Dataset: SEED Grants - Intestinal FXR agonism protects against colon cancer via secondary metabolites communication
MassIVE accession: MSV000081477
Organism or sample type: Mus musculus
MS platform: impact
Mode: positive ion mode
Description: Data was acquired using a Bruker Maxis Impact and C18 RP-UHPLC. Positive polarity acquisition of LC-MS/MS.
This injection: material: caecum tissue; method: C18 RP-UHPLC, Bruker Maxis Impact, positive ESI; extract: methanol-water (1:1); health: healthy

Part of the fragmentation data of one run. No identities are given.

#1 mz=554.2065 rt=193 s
            ProductMz    Relative intensity
              182.096                   122
              183.102                   999
              184.105                   121

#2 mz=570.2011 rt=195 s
            ProductMz    Relative intensity
              182.096                   137
              183.103                   999
              184.105                   149

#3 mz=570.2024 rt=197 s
            ProductMz    Relative intensity
              117.073                    44
              182.095                   118
              183.103                   999
              184.103                   147
              186.074                    42
              228.139                    50
              416.192                    42

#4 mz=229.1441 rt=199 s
            ProductMz    Relative intensity
              169.090                    69
              170.095                    57
              184.112                   194
              185.118                   100
              196.112                   483
              197.118                   440
              198.126                    57
              212.106                   236
              213.115                   999
              214.121                   785
              215.124                   162

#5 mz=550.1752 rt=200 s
            ProductMz    Relative intensity
              182.096                   221
              183.102                   999
              184.106                   100

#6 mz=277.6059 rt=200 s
            ProductMz    Relative intensity
               92.054                    54
              120.046                   100
              143.069                    45
              158.082                    47
              166.074                    62
              177.071                    41
              182.097                   200
              183.102                   999
              184.109                   364
              185.071                    44
              191.087                    49
              199.073                    79

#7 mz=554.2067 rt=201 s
            ProductMz    Relative intensity
              182.096                   128
              183.102                   999
              184.106                   131
              197.118                    45

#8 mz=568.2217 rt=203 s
            ProductMz    Relative intensity
              183.102                   126
              196.111                   180
              197.118                   999
              198.121                   181

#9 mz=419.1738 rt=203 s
            ProductMz    Relative intensity
               98.095                    59
              107.133                    42
              112.115                    54
              114.089                    95
              121.026                    57
              136.078                    53
              138.993                    54
              143.083                    47
              157.076                    44
              159.096                    47
              167.029                    41
              192.102                    68
              201.041                    41
              217.129                    42
              232.011                    70
              250.017                   438
              251.019                   123
              257.122                    47
              261.032                   264
              288.165                    49
              289.063                   999
              290.066                   144
              291.058                    60
              419.173                   260

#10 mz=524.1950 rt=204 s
            ProductMz    Relative intensity
              182.096                   146
              183.102                   999
              184.106                   170

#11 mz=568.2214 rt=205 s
            ProductMz    Relative intensity
              196.113                   118
              197.118                   999
              198.121                   149

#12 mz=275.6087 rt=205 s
            ProductMz    Relative intensity
               91.054                    52
               92.055                    61
              148.039                    75
              166.074                    54
              169.087                    79
              182.100                   192
              183.103                   999
              184.108                   236
              196.108                    84
              197.071                    48
              197.117                   267
              198.122                   101
              199.073                   102
              199.100                    41
              200.105                    54
              210.093                    49

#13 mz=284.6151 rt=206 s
            ProductMz    Relative intensity
               99.063                   150
              132.045                    49
              146.059                    61
              148.040                    79
              168.087                    46
              172.036                    49
              182.097                   237
              183.102                   999
              184.105                   148
              196.112                   135
              197.118                   797
              198.120                   184
              200.104                   280
              211.103                    43
              212.104                    53
              215.132                    69
              216.130                    50
              225.106                    51

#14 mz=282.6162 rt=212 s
            ProductMz    Relative intensity
               99.062                    45
              106.070                   132
              109.064                    40
              132.087                    52
              138.123                    41
              155.068                    48
              156.089                    46
              161.058                    96
              169.087                    60
              176.084                    71
              177.088                    71
              182.095                   128
              183.101                   636
              184.108                   264
              196.112                   177
              197.117                   999
              198.064                    50
              198.123                    61
              199.095                    53
              210.087                    53
              211.134                    96
              225.190                    40

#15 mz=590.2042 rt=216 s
            ProductMz    Relative intensity
              196.111                   106
              197.118                   999
              198.121                   166

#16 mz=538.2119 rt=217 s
            ProductMz    Relative intensity
              183.101                   182
              196.109                    77
              197.119                   999
              198.120                   155
              458.260                   180

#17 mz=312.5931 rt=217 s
            ProductMz    Relative intensity
              120.083                    63
              167.079                    49
              182.096                   181
              183.031                    47
              183.102                   999
              184.107                   130
              196.112                   148
              197.117                   573
              198.123                    97
              201.047                    84
              202.029                    48
              211.135                   237
              219.054                    67
              220.064                    40
              255.088                    44
              292.062                    56

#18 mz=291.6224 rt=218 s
            ProductMz    Relative intensity
               98.055                    95
              106.070                   287
              120.044                    61
              146.059                    57
              182.094                    56
              183.102                   104
              196.111                   152
              197.118                   999
              198.122                   180
              210.130                    47
              211.133                   265
              212.138                   162
              213.115                    52
              214.121                   159
              229.145                    97

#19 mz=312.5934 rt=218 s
            ProductMz    Relative intensity
               93.069                   116
               95.051                    92
              105.036                   120
              120.080                    79
              130.083                    92
              136.077                    84
              142.073                    65
              146.063                   106
              147.066                    65
              149.059                   153
              155.081                    66
              158.099                   137
              168.086                    60
              182.033                    63
              182.098                   146
              183.103                   999
              184.108                   184
              191.056                    59
              196.111                   206
              197.119                   780
              198.122                    72
              199.073                    86
              199.099                    59
              202.115                    61
              210.127                   103
              211.134                   343
              212.138                    92
              216.997                    61
              217.103                    67
              229.168                    68
              244.161                    78
              274.041                    90
              276.059                    69
              294.205                    65
              298.078                    78
              310.072                    66

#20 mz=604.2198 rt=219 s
            ProductMz    Relative intensity
              129.101                    49
              136.074                    46
              150.053                    64
              155.084                    50
              183.103                   146
              184.104                    50
              196.119                    54
              197.117                    83
              198.124                    68
              210.127                   132
              211.134                   999
              212.138                   277
              213.130                    77
              234.125                    61
              236.145                    42
              299.143                    41
              338.162                    55
              352.184                    41
              442.153                    50
              476.194                    66
              478.262                    83
              479.268                    63
              522.246                    92
              604.223                    71

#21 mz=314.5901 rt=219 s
            ProductMz    Relative intensity
              166.076                    53
              167.080                    65
              171.033                    52
              173.049                    55
              178.079                    52
              179.084                    62
              182.096                   143
              183.102                   999
              184.107                   285
              189.022                    47
              191.058                   101
              197.120                    84
              199.071                    51
              199.093                    43
              203.022                    43
              207.080                    41
              210.068                    48
              221.099                    66
              225.090                   120
              249.089                   115
              267.102                   193
              277.087                    55
              295.097                    50
              299.149                    40
              302.176                   426
              303.176                    69

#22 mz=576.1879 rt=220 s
            ProductMz    Relative intensity
              182.097                   140
              183.103                   999
              184.106                   126
              210.127                    47
              211.133                    93
              476.208                    48

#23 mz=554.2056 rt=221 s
            ProductMz    Relative intensity
              182.096                   116
              183.102                   999
              184.105                   123

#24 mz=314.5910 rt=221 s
            ProductMz    Relative intensity
               92.056                    54
               99.085                    66
              103.056                    64
              105.072                    63
              109.074                    44
              112.993                    54
              120.077                    88
              129.067                    44
              136.084                    44
              143.085                    67
              149.057                    65
              164.065                    42
              167.083                    58
              173.062                    77
              173.128                    42
              181.089                    69
              182.095                   111
              183.103                   999
              184.107                   116
              186.128                    45
              189.098                    79
              197.119                   165
              200.077                    56
              201.058                    56
              208.104                    44
              210.127                    82
              228.132                    65
              233.155                    54
              239.089                    49
              249.160                    59
              252.156                    70
              255.131                    46
              273.093                    53
              280.041                    56
              287.051                    49
              302.176                   153

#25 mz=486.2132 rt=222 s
            ProductMz    Relative intensity
              182.096                   111
              183.102                   999
              184.106                   121

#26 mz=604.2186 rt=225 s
            ProductMz    Relative intensity
              210.127                   114
              211.134                   999
              212.138                   118
              298.168                    49

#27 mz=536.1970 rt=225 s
            ProductMz    Relative intensity
              182.097                    81
              183.103                   999
              184.106                   121
              196.112                    67
              197.118                   594
              198.120                    52

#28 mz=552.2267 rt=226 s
            ProductMz    Relative intensity
              115.053                    51
              126.089                    67
              129.102                   120
              130.086                    88
              147.115                    91
              183.102                   685
              184.108                   127
              196.110                    45
              197.117                   385
              198.125                    52
              199.098                    42
              211.134                   463
              212.144                    50
              213.142                    51
              234.127                   101
              242.108                    46
              249.204                    42
              261.148                    47
              273.119                    56
              335.231                    48
              371.253                    86
              389.160                    49
              393.140                    62
              396.176                    48
              410.242                    42
              457.241                   103
              471.262                   163
              472.269                   999
              473.279                   196
              474.271                    74
              499.350                    82
              516.177                    54
              517.364                   233
              535.373                   488
              536.378                    66
              537.401                    44

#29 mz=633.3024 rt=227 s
            ProductMz    Relative intensity
              162.074                    86
              164.049                    55
              166.086                    87
              182.100                   144
              183.101                   999
              184.108                   128
              195.108                    93
              197.116                    59
              198.120                    59
              206.093                    67
              207.101                   752
              208.110                   138
              211.134                   106
              226.225                    53
              229.101                    55
              241.139                    55
              249.115                   157
              255.191                    64
              259.181                    57
              266.145                    77
              268.127                    62
              270.147                    53
              309.134                   105
              326.142                    70
              326.730                    53
              346.155                    54
              357.107                    59
              451.200                    64
              483.044                    54
              495.231                    56
              533.368                    93
              594.807                    60
              598.268                    56
              630.346                    54
              631.286                    55
              631.336                    58

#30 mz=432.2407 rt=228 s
            ProductMz    Relative intensity
              112.111                   111
              182.096                   128
              183.102                   999
              184.106                   171
              193.100                    69
              225.197                    54
              263.175                    50
              308.172                    80

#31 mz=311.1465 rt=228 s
            ProductMz    Relative intensity
               92.049                    83
              108.044                   341
              137.058                    44
              141.052                    99
              154.061                   207
              155.068                    85
              156.010                   417
              156.077                   999
              157.014                    43
              157.081                   104
              173.058                   134
              183.104                    77
              197.117                   258
              198.125                    47
              210.127                    73
              211.135                   178
              212.140                    44
              218.022                   175
              230.079                   113
              245.103                   209
              246.107                    41

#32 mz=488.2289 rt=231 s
            ProductMz    Relative intensity
              182.096                   109
              183.102                   999
              184.106                   129

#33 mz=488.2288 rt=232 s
            ProductMz    Relative intensity
              182.096                   100
              183.102                   999
              184.106                   124

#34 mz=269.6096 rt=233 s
            ProductMz    Relative intensity
              165.070                    41
              166.075                   218
              167.085                   107
              169.087                    41
              170.095                    52
              182.095                   138
              183.103                   999
              184.109                   454
              185.113                   128
              198.068                    74
              199.073                   409
              200.076                    75
              246.129                    40

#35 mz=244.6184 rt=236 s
            ProductMz    Relative intensity
              146.062                    46
              154.071                    44
              165.072                    61
              166.078                   147
              167.087                    64
              168.081                    56
              172.038                    46
              182.095                   140
              183.103                   999
              184.107                   257
              199.073                   111
              199.093                    83

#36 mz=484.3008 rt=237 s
            ProductMz    Relative intensity
              110.071                    46
              156.076                    52
              182.096                   385
              183.102                   999
              199.100                    41
              484.300                   170

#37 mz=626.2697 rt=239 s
            ProductMz    Relative intensity
              183.100                    52
              208.097                    73
              319.130                   293
              336.136                    98
              337.140                   999
              338.144                   249
              541.008                    44
              622.026                    42
              623.030                   428
              624.030                   146
              626.271                   373

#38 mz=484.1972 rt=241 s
            ProductMz    Relative intensity
              182.096                   184
              183.102                   999
              184.108                   109

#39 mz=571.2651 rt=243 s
            ProductMz    Relative intensity
              155.086                    49
              182.095                    78
              183.103                   252
              196.116                    43
              197.119                   999
              198.122                   175
              220.106                    53
              240.165                    44
              264.125                    83
              265.106                    92
              266.142                    41
              282.135                   332
              283.141                   108
              284.150                   288
              285.154                    56
              448.242                    40
              492.235                    56
              550.264                   136
              551.275                   129
              568.272                    70
              569.282                    43
              571.266                   605

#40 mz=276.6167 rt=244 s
            ProductMz    Relative intensity
              169.089                    58
              182.096                   172
              183.102                   999
              184.106                   140
              196.111                    41
              197.118                   344
              198.124                    75
              272.142                    50
